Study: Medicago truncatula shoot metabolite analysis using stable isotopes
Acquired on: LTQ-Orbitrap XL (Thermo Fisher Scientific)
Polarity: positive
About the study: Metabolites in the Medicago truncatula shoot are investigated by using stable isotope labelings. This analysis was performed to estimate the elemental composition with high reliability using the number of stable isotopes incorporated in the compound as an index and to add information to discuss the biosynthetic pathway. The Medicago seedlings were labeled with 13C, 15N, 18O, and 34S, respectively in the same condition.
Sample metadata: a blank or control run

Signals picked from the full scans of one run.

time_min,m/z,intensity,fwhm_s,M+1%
41.85,309.327,2.1e4,10,-
41.85,323.240,1.9e4,509,-
41.85,568.334,1.5e4,262,-
41.85,171.992,1.4e4,88,-
41.85,738.506,1.3e4,98,-
41.85,278.248,1.3e4,10,-
41.85,227.128,1.2e4,58,-
41.85,541.299,1.1e4,38,-
41.85,675.443,1.0e4,42,-
41.85,520.313,1.0e4,23,-
41.85,179.107,9.0e3,25,-
41.89,328.249,1.9e4,23,-
41.89,722.497,1.5e4,273,-
41.89,278.191,1.4e4,66,-
41.92,633.377,2.7e4,369,-
41.92,393.240,2.1e4,571,-
41.92,787.480,1.4e4,36,-
41.92,813.546,1.3e4,241,-
41.92,339.235,1.3e4,99,-
41.92,333.204,1.3e4,15,-
41.92,408.260,1.2e4,25,-
41.92,492.323,1.1e4,27,-
41.92,364.270,1.1e4,36,-
41.96,293.212,2.0e4,44,-
41.96,534.328,1.1e4,70,-
41.96,247.167,9.3e3,17,-
41.96,309.131,8.4e3,21,-
41.99,315.093,2.3e4,11,-
41.99,722.471,1.5e4,194,-
41.99,782.599,1.2e4,34,-
41.99,624.360,1.1e4,21,-
41.99,576.858,8.9e3,19,-
41.99,327.217,8.5e3,17,-
42.03,414.757,2.6e4,337,-
42.03,112.018,1.7e4,111,-
42.03,614.644,1.2e4,17,-
42.03,489.232,1.2e4,13,-
42.03,816.651,1.0e4,23,-
42.06,475.298,2.0e4,70,-
42.06,200.323,1.6e4,11,-
